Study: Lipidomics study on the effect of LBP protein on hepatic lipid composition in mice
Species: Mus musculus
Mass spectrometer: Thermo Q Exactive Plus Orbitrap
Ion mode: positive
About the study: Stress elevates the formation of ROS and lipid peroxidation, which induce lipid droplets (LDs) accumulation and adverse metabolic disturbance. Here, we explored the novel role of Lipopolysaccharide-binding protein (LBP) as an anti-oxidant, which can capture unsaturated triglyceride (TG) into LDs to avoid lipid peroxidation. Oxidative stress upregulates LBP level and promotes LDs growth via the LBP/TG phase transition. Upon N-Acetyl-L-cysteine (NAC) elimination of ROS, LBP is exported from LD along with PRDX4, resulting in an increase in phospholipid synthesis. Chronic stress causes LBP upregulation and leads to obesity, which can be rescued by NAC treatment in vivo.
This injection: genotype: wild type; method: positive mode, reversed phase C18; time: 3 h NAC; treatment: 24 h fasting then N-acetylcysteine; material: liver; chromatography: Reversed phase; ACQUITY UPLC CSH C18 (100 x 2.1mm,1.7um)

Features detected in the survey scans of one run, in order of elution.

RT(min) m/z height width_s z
18.57 1469.3784 8.8e5 4 -
18.66 301.2223 4.0e5 11 -
18.66 419.3147 3.8e5 181 -
18.68 876.8793 5.6e5 21 -
18.68 879.8982 5.5e5 29 -
18.75 879.7176 4.1e5 97 -
18.77 301.2268 5.2e5 9 -
18.77 1031.0430 3.6e5 5 -
18.79 1389.2888 1.2e6 4 1
18.79 338.3408 7.4e5 192 -
18.81 256.2629 6.5e5 194 1
18.84 383.3298 9.5e5 203 -
18.88 282.2784 1.5e6 202 -
18.88 1483.3586 6.7e5 4 -
18.95 1457.3516 5.4e6 5 1
18.95 1573.4137 1.6e6 5 1
18.95 610.5397 1.0e6 194 -
18.95 634.5400 1.0e6 192 -
18.95 638.5716 7.8e5 162 -
18.95 945.8665 7.1e5 138 -
18.95 970.8752 5.5e5 32 -
18.95 766.5791 5.2e5 178 -
18.95 813.6541 5.1e5 8 -
18.95 869.7410 4.2e5 10 -
18.95 784.5818 3.7e5 15 -
19.00 1523.3986 7.5e5 6 1
19.00 301.2305 4.6e5 12 -
19.04 1549.4140 2.4e6 5 1
19.04 796.7368 4.4e5 172 -
19.07 217.1067 8.4e5 204 1
19.07 297.2417 5.0e5 202 -
19.07 974.9090 4.8e5 135 -
19.09 1459.3661 3.1e6 5 1
19.09 301.2233 6.8e5 8 -
19.11 1433.3512 1.6e6 5 1
19.11 1642.4799 1.4e6 5 1
19.11 1499.3972 8.9e5 4 1
19.11 1553.4349 5.2e5 8 -
19.13 327.2521 4.1e5 202 -
19.13 855.8096 3.7e5 124 -
19.15 391.2833 8.4e5 184 -
19.15 1591.4605 4.1e5 5 1
19.15 478.3880 3.9e5 135 -
19.20 1617.4759 1.2e6 5 1
19.20 255.2311 3.9e5 131 -
19.24 1527.4283 8.3e6 5 1
19.24 453.2276 8.9e5 140 1
19.24 951.9032 5.2e5 104 -
19.27 1593.4756 9.5e6 5 1
19.27 1501.4130 3.9e6 5 1
19.27 664.4561 8.7e5 201 -
19.27 239.2243 6.6e5 147 -
19.27 1567.4580 4.1e5 4 1
19.27 482.4041 3.7e5 173 -
19.29 922.8722 1.0e6 147 -
19.33 878.9153 7.4e5 15 -
19.40 1595.4914 3.9e6 5 1
19.40 1530.4496 8.4e5 5 -
19.42 1569.4761 2.8e6 5 1
19.42 1661.5387 1.7e6 5 1
19.42 469.4024 3.6e5 127 -
19.45 439.2122 5.9e5 150 -
19.47 279.1584 7.3e5 197 -
19.47 228.1046 7.1e5 137 -
19.47 876.8799 5.4e5 38 -
19.58 1664.5587 9.8e5 5 -
19.60 1637.5402 4.5e5 5 -
19.62 878.7338 5.9e5 11 -
19.76 765.5760 1.5e6 195 -
19.76 879.8982 5.8e5 33 -
19.76 876.8794 5.4e5 41 -
19.78 313.2728 9.4e5 199 -
19.87 866.8113 4.9e5 62 -
19.89 680.4794 9.3e5 226 -
19.89 492.4037 4.7e5 170 -
19.91 751.5607 4.9e5 171 -
19.91 283.2817 3.8e5 165 -
19.93 877.9035 3.6e5 16 -
20.00 584.5235 4.0e5 72 -
20.02 1738.5861 4.3e5 28 -
20.02 879.7172 4.2e5 56 -
20.04 876.7189 4.2e5 50 -
20.08 878.7341 7.4e5 13 -
20.08 894.8442 5.1e5 146 -
20.08 1739.5944 5.0e5 68 -
20.11 918.8471 1.8e6 162 -
20.11 878.9153 7.3e5 21 -
20.11 301.2269 5.6e5 37 -
20.13 750.5581 9.5e5 194 -
20.13 835.6020 5.3e5 7 1
20.13 787.6001 3.6e5 9 -
20.15 947.8803 2.7e6 151 -
20.26 210.0791 8.2e5 151 -
20.26 526.4302 3.8e5 143 -
20.28 262.0496 5.1e5 92 -
20.42 881.7538 4.1e6 69 1
20.42 228.2681 3.7e5 23 -
20.44 899.7423 2.7e6 14 1
20.46 897.7280 2.2e6 15 1
20.46 232.1152 1.1e6 28 1
